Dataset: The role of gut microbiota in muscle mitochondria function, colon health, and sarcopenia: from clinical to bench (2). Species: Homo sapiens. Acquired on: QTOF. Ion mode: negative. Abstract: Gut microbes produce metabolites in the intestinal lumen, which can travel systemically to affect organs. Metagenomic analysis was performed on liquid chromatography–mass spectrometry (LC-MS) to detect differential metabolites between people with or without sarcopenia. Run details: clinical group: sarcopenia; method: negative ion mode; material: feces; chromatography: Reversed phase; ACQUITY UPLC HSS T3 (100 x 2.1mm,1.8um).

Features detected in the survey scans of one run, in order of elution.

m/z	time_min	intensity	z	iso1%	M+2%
277.155	3.36	9.0e2	-	-	-
139.040	3.36	9.0e2	-	-	-
315.876	3.36	6.7e2	-	-	-
93.035	3.36	6.3e2	-	-	-
335.925	3.36	4.5e2	-	-	-
265.050	3.36	4.4e2	-	-	-
106.043	3.36	4.4e2	-	-	-
143.071	3.37	1.1e3	-	-	-
152.036	3.37	6.4e2	-	-	-
233.043	3.37	4.4e2	-	-	-
391.136	3.37	4.2e2	-	-	-
257.129	3.38	1.4e3	-	-	-
330.203	3.38	5.0e2	-	-	-
115.041	3.38	3.0e2	-	-	-
353.030	3.38	2.8e2	-	-	-
199.098	3.39	6.0e2	-	-	-
173.081	3.39	3.2e2	-	-	-
455.027	3.40	1.8e3	1	17	87
299.149	3.40	1.4e3	-	-	-
557.844	3.40	1.1e3	-	-	-
494.970	3.40	1.0e3	-	-	-
492.973	3.40	9.2e2	-	-	-
519.871	3.40	8.8e2	-	-	-
436.975	3.40	6.8e2	-	-	-
399.002	3.40	6.3e2	-	-	-
508.999	3.40	3.9e2	-	-	-
521.868	3.41	1.5e3	-	-	-
523.865	3.41	8.0e2	-	-	-
559.841	3.41	7.6e2	-	-	-
555.848	3.41	6.4e2	-	-	-
358.197	3.41	4.7e2	-	-	-
383.206	3.42	1.6e3	-	-	-
239.060	3.42	1.6e3	-	-	-
253.108	3.42	7.0e2	-	-	-
585.324	3.42	5.4e2	-	-	-
698.334	3.42	3.8e2	-	-	-
372.213	3.43	1.6e3	1	21	-
300.192	3.43	5.2e2	-	-	-
486.256	3.43	3.6e2	-	-	-
331.118	3.44	1.2e3	-	-	-
343.082	3.44	1.2e3	-	-	-
85.066	3.44	5.8e2	-	-	-
245.896	3.44	2.8e2	-	-	-
408.093	3.45	1.1e3	-	-	-
195.933	3.45	5.1e2	-	-	-
406.077	3.45	5.0e2	-	-	-
394.113	3.45	4.3e2	-	-	-
616.231	3.45	4.3e2	-	-	-
97.960	3.45	3.2e2	-	-	-
230.140	3.46	6.2e2	-	-	-
145.862	3.46	3.4e2	-	-	-
222.952	3.47	6.2e2	-	-	-
201.889	3.47	6.1e2	-	-	-
119.037	3.47	4.3e2	-	-	-
261.134	3.47	3.6e2	-	-	-
217.851	3.47	3.2e2	-	-	-
291.988	3.47	2.8e2	-	-	-
243.898	3.47	4.4e2	-	-	-
206.082	3.47	3.9e2	-	-	-
321.905	3.47	2.9e2	-	-	-
323.902	3.47	2.7e2	-	-	-
333.134	3.48	4.4e2	-	-	-
247.118	3.48	4.3e2	-	-	-
181.839	3.48	3.0e2	-	-	-
223.841	3.49	5.6e2	-	-	-
127.077	3.49	5.2e2	-	-	-
203.886	3.49	3.3e2	-	-	-
544.243	3.50	1.8e3	1	23	-
955.968	3.50	3.0e2	-	-	-
181.051	3.51	5.3e2	-	-	-
244.064	3.51	5.0e2	-	-	-
233.059	3.51	4.1e2	-	-	-
331.082	3.52	4.0e2	-	-	-
172.040	3.52	1.6e3	-	-	-
359.076	3.52	1.5e3	1	25	-
310.000	3.52	1.3e3	-	-	-
354.886	3.52	1.1e3	-	-	-
367.987	3.52	6.0e2	-	-	-
422.072	3.52	5.3e2	-	-	-
265.105	3.52	4.3e2	-	-	-
410.902	3.52	3.9e2	-	-	-
326.971	3.52	3.4e2	-	-	-
325.968	3.52	3.2e2	-	-	-
403.090	3.53	1.6e3	-	-	-
118.066	3.53	1.4e3	-	-	-
275.028	3.53	1.2e3	-	-	-
355.045	3.53	9.8e2	-	-	-
248.009	3.53	9.6e2	-	-	-
314.915	3.53	7.7e2	-	-	-
235.025	3.53	7.1e2	-	-	-
290.993	3.53	7.1e2	-	-	-
327.050	3.53	5.8e2	-	-	-
316.912	3.53	5.5e2	-	-	-
455.029	3.53	5.1e2	-	-	-
332.957	3.53	4.4e2	-	-	-
420.057	3.53	4.4e2	-	-	-
405.962	3.53	4.2e2	-	-	-
272.053	3.53	4.0e2	-	-	-
482.050	3.53	3.8e2	-	-	-
250.006	3.53	3.7e2	-	-	-
517.023	3.53	3.6e2	-	-	-
279.946	3.53	3.1e2	-	-	-
358.198	3.54	1.2e3	-	-	-
601.343	3.54	7.3e2	-	-	-
288.019	3.54	5.1e2	-	-	-
229.145	3.56	1.6e3	-	-	-
225.113	3.56	1.4e3	-	-	-
486.160	3.56	5.6e2	-	-	-
215.092	3.56	4.7e2	-	-	-
227.128	3.56	3.1e2	-	-	-
291.990	3.56	2.6e2	-	-	-
321.145	3.57	8.7e2	-	-	-
347.114	3.57	4.4e2	-	-	-
393.892	3.57	3.9e2	-	-	-
391.197	3.57	3.5e2	-	-	-
301.107	3.57	3.1e2	-	-	-
394.113	3.57	7.7e2	-	-	-
392.099	3.57	4.6e2	-	-	-
367.094	3.57	4.6e2	-	-	-
203.886	3.57	3.7e2	-	-	-
379.969	3.57	3.7e2	-	-	-
253.108	3.58	1.6e3	-	-	-
285.929	3.58	9.6e2	-	-	-
115.077	3.58	8.3e2	-	-	-
331.118	3.58	7.6e2	-	-	-
377.971	3.58	5.8e2	-	-	-
141.017	3.58	5.2e2	-	-	-
321.904	3.58	5.1e2	-	-	-
413.949	3.58	4.6e2	-	-	-
415.946	3.58	4.3e2	-	-	-
89.007	3.58	3.1e2	-	-	-
514.893	3.58	2.5e2	-	-	-
285.171	3.59	1.1e3	-	-	-
287.925	3.59	5.8e2	-	-	-
271.948	3.59	4.5e2	-	-	-
166.866	3.59	3.8e2	-	-	-
256.822	3.59	2.8e2	-	-	-
359.124	3.60	4.2e2	-	-	-
316.118	3.61	1.8e3	1	20	-
269.952	3.61	7.7e2	-	-	-
281.248	3.61	5.1e2	-	-	-
243.897	3.61	4.8e2	-	-	-
297.065	3.62	4.8e2	-	-	-
390.083	3.62	4.8e2	-	-	-
97.960	3.62	3.1e2	-	-	-
530.227	3.63	1.3e3	-	-	-
526.181	3.63	4.8e2	-	-	-
361.165	3.63	4.3e2	-	-	-
358.197	3.64	1.0e3	-	-	-
217.108	3.64	9.7e2	-	-	-
121.030	3.64	8.0e2	-	-	-
426.174	3.64	5.5e2	-	-	-
198.907	3.64	3.7e2	-	-	-
333.097	3.65	6.3e2	-	-	-
367.907	3.65	5.3e2	-	-	-
323.901	3.65	4.6e2	-	-	-
331.930	3.66	1.5e3	-	-	-
333.927	3.66	8.2e2	-	-	-
163.076	3.66	6.3e2	-	-	-
369.904	3.66	6.2e2	-	-	-
205.051	3.66	5.4e2	-	-	-
146.025	3.66	4.4e2	-	-	-
357.122	3.67	1.1e3	-	-	-
329.891	3.67	1.1e3	-	-	-
331.118	3.67	8.7e2	-	-	-
223.015	3.67	5.8e2	-	-	-
385.908	3.67	5.6e2	-	-	-
250.033	3.67	5.4e2	-	-	-
107.051	3.67	3.3e2	-	-	-
343.082	3.67	3.2e2	-	-	-
210.041	3.67	1.1e3	-	-	-
259.145	3.67	7.9e2	-	-	-
384.141	3.67	7.9e2	-	-	-
247.058	3.67	7.8e2	-	-	-
329.102	3.67	7.4e2	-	-	-
285.005	3.67	5.9e2	-	-	-
93.035	3.67	5.3e2	-	-	-
455.983	3.67	5.0e2	-	-	-
307.930	3.67	4.9e2	-	-	-
136.077	3.67	4.7e2	-	-	-
277.155	3.67	4.6e2	-	-	-
359.120	3.67	4.6e2	-	-	-
349.940	3.67	4.4e2	-	-	-
419.113	3.67	4.0e2	-	-	-
457.981	3.67	3.9e2	-	-	-
387.904	3.67	3.8e2	-	-	-
323.044	3.67	3.7e2	-	-	-
351.936	3.67	3.5e2	-	-	-
394.113	3.68	4.8e2	-	-	-
955.968	3.68	3.9e2	-	-	-
135.046	3.68	3.3e2	-	-	-
471.129	3.69	8.9e2	-	-	-
469.113	3.69	5.6e2	-	-	-
585.323	3.69	3.8e2	-	-	-
201.113	3.70	1.0e3	-	-	-
389.967	3.70	4.3e2	-	-	-
351.993	3.70	4.0e2	-	-	-
181.086	3.71	8.4e2	-	-	-
365.972	3.71	5.4e2	-	-	-
406.197	3.71	5.0e2	-	-	-
263.090	3.71	3.8e2	-	-	-
540.302	3.72	5.8e2	-	-	-
334.176	3.72	3.7e2	-	-	-
268.953	3.73	3.7e2	-	-	-
194.956	3.73	3.5e2	-	-	-
981.016	3.73	3.3e2	-	-	-
229.108	3.74	4.7e2	-	-	-
160.810	3.74	3.5e2	-	-	-
184.882	3.74	3.1e2	-	-	-
254.949	3.74	3.1e2	-	-	-
99.082	3.75	6.4e2	-	-	-
504.222	3.75	6.3e2	-	-	-
195.933	3.75	5.5e2	-	-	-
531.240	3.76	5.3e2	-	-	-
119.947	3.76	3.4e2	-	-	-
164.035	3.77	1.3e3	-	-	-
157.087	3.77	8.9e2	-	-	-
206.082	3.77	8.7e2	-	-	-
111.082	3.77	4.4e2	-	-	-
145.862	3.77	4.0e2	-	-	-
219.124	3.77	3.4e2	-	-	-
311.149	3.77	8.2e2	-	-	-
379.138	3.77	3.7e2	-	-	-
92.051	3.77	3.1e2	-	-	-
261.134	3.77	2.6e2	-	-	-
120.046	3.78	7.3e2	-	-	-
133.033	3.79	8.1e2	-	-	-
295.121	3.79	7.2e2	-	-	-
243.897	3.79	4.5e2	-	-	-
115.041	3.79	3.4e2	-	-	-
424.152	3.79	3.0e2	-	-	-
192.958	3.80	7.4e2	-	-	-
181.839	3.80	3.6e2	-	-	-
147.045	3.80	3.3e2	-	-	-
371.077	3.81	4.8e2	-	-	-
619.312	3.82	4.9e2	-	-	-
170.885	3.82	4.6e2	-	-	-
227.129	3.82	3.6e2	-	-	-
165.913	3.82	3.8e2	-	-	-
163.040	3.83	1.3e3	-	-	-
197.903	3.83	4.5e2	-	-	-
259.023	3.83	3.5e2	-	-	-
1036.991	3.83	2.9e2	-	-	-
203.887	3.84	5.2e2	-	-	-
599.338	3.84	4.2e2	-	-	-
245.895	3.84	3.5e2	-	-	-
217.854	3.84	2.9e2	-	-	-
223.842	3.85	6.6e2	-	-	-
225.113	3.85	6.2e2	-	-	-
258.819	3.85	4.0e2	-	-	-
283.155	3.86	1.0e3	-	-	-
209.949	3.86	9.0e2	-	-	-
222.952	3.86	7.7e2	-	-	-
203.832	3.86	5.1e2	-	-	-
198.907	3.86	4.5e2	-	-	-
544.257	3.86	4.3e2	-	-	-
219.978	3.87	1.6e3	-	-	-
301.165	3.87	9.6e2	-	-	-
220.846	3.87	4.7e2	-	-	-
361.128	3.87	3.7e2	-	-	-
327.050	3.87	3.0e2	-	-	-
203.129	3.87	1.6e3	-	-	-
361.221	3.87	5.4e2	-	-	-
123.009	3.88	8.2e2	-	-	-
410.108	3.88	8.2e2	-	-	-
345.098	3.88	5.1e2	-	-	-
383.087	3.88	3.5e2	-	-	-
213.113	3.88	3.5e2	-	-	-
248.092	3.89	1.4e3	-	-	-
375.108	3.89	7.2e2	-	-	-
408.092	3.89	5.8e2	-	-	-
233.093	3.90	1.4e3	-	-	-
438.103	3.90	4.7e2	-	-	-
221.046	3.90	4.6e2	-	-	-
343.084	3.90	4.5e2	-	-	-
298.086	3.90	4.4e2	-	-	-
217.108	3.91	1.5e3	-	-	-
373.092	3.91	5.8e2	-	-	-
619.313	3.91	3.1e2	-	-	-
617.297	3.92	3.3e2	-	-	-
313.071	3.92	5.0e2	-	-	-
376.103	3.92	4.8e2	-	-	-
392.181	3.92	4.8e2	-	-	-
254.951	3.92	4.0e2	-	-	-
389.074	3.92	4.0e2	-	-	-
305.105	3.92	3.6e2	-	-	-
491.959	3.93	6.2e2	-	-	-
493.956	3.93	6.2e2	-	-	-
416.092	3.93	6.1e2	-	-	-
394.114	3.93	6.0e2	-	-	-
301.975	3.93	6.0e2	-	-	-
166.833	3.93	2.9e2	-	-	-
285.004	3.94	1.7e3	-	-	-
432.060	3.94	1.5e3	-	-	-
265.998	3.94	1.1e3	-	-	-
201.802	3.94	1.0e3	-	-	-
323.901	3.94	9.3e2	-	-	-
92.027	3.94	8.9e2	-	-	-
386.045	3.94	8.7e2	-	-	-
369.068	3.94	8.5e2	-	-	-
158.847	3.94	6.4e2	-	-	-
225.012	3.94	6.3e2	-	-	-
519.153	3.94	5.2e2	-	-	-
429.086	3.94	4.5e2	-	-	-
716.154	3.94	4.5e2	-	-	-
147.046	3.94	4.5e2	-	-	-
91.056	3.94	4.4e2	-	-	-
392.097	3.94	4.0e2	-	-	-
354.913	3.94	3.6e2	-	-	-
323.043	3.94	3.5e2	-	-	-
393.894	3.94	3.4e2	-	-	-
372.878	3.94	3.2e2	-	-	-
223.014	3.95	1.7e3	-	-	-
187.037	3.95	1.4e3	-	-	-
135.046	3.95	1.3e3	-	-	-
474.024	3.95	1.1e3	-	-	-
467.032	3.95	8.2e2	-	-	-
290.928	3.95	7.6e2	-	-	-
283.155	3.95	7.5e2	-	-	-
93.035	3.95	5.9e2	-	-	-
193.816	3.95	5.1e2	-	-	-
292.924	3.95	4.5e2	-	-	-
459.977	3.95	4.1e2	-	-	-
300.971	3.95	3.8e2	-	-	-
287.149	3.95	3.7e2	-	-	-
243.124	3.95	3.5e2	-	-	-
483.001	3.95	3.5e2	-	-	-
497.144	3.95	3.5e2	-	-	-
370.881	3.95	3.2e2	-	-	-
247.058	3.96	9.8e2	-	-	-
328.993	3.96	7.8e2	-	-	-
309.134	3.96	7.2e2	-	-	-
238.980	3.96	4.9e2	-	-	-
280.003	3.96	3.6e2	-	-	-
231.123	3.96	3.0e2	-	-	-
119.947	3.96	2.9e2	-	-	-
187.007	3.97	9.7e2	-	-	-
323.023	3.97	8.4e2	-	-	-
215.129	3.97	6.7e2	-	-	-
263.024	3.97	5.3e2	-	-	-
415.200	3.97	4.0e2	-	-	-
209.046	3.97	3.3e2	-	-	-
113.989	3.97	3.1e2	-	-	-
322.133	3.97	6.2e2	-	-	-
385.907	3.97	5.2e2	-	-	-
209.082	3.97	4.8e2	-	-	-
236.056	3.97	4.7e2	-	-	-
349.941	3.98	6.5e2	-	-	-
351.938	3.98	4.1e2	-	-	-
137.025	3.98	3.8e2	-	-	-
317.114	3.99	1.2e3	-	-	-
500.217	3.99	6.5e2	-	-	-
273.125	3.99	4.3e2	-	-	-
367.212	3.99	4.3e2	-	-	-
241.049	4.00	1.3e3	-	-	-
321.007	4.00	7.5e2	-	-	-
214.030	4.00	6.6e2	-	-	-
197.903	4.00	4.0e2	-	-	-
238.074	4.01	8.1e2	-	-	-
203.129	4.01	7.2e2	-	-	-
320.907	4.01	5.6e2	-	-	-
298.946	4.01	5.4e2	-	-	-
314.060	4.01	5.0e2	-	-	-
305.150	4.01	5.0e2	-	-	-
168.887	4.01	3.8e2	-	-	-
317.035	4.01	3.7e2	-	-	-
546.186	4.01	1.1e3	-	-	-
363.119	4.01	9.8e2	-	-	-
248.092	4.01	7.9e2	-	-	-
389.011	4.01	5.0e2	-	-	-
111.075	4.02	4.4e2	-	-	-
955.968	4.02	3.3e2	-	-	-
170.884	4.02	3.3e2	-	-	-
298.109	4.03	6.6e2	-	-	-
198.907	4.03	3.8e2	-	-	-
201.888	4.03	3.6e2	-	-	-
217.851	4.03	3.5e2	-	-	-
617.298	4.03	3.0e2	-	-	-
307.122	4.04	7.4e2	-	-	-
166.866	4.04	4.0e2	-	-	-
353.115	4.05	8.5e2	-	-	-
232.561	4.05	3.2e2	-	-	-
380.134	4.06	1.0e3	-	-	-
394.111	4.06	8.4e2	-	-	-
491.960	4.06	7.2e2	-	-	-
359.113	4.06	5.7e2	-	-	-
195.933	4.06	4.2e2	-	-	-
376.103	4.06	2.9e2	-	-	-
493.956	4.06	5.8e2	-	-	-
422.107	4.06	5.5e2	-	-	-
380.903	4.06	3.8e2	-	-	-
286.070	4.06	3.5e2	-	-	-
377.114	4.06	3.4e2	-	-	-
514.891	4.06	3.2e2	-	-	-
1036.992	4.06	3.1e2	-	-	-
174.056	4.07	1.6e3	-	-	-
349.119	4.07	1.6e3	1	24	-
146.061	4.07	1.5e3	-	-	-
125.874	4.07	1.4e3	-	-	-
127.871	4.07	1.2e3	-	-	-
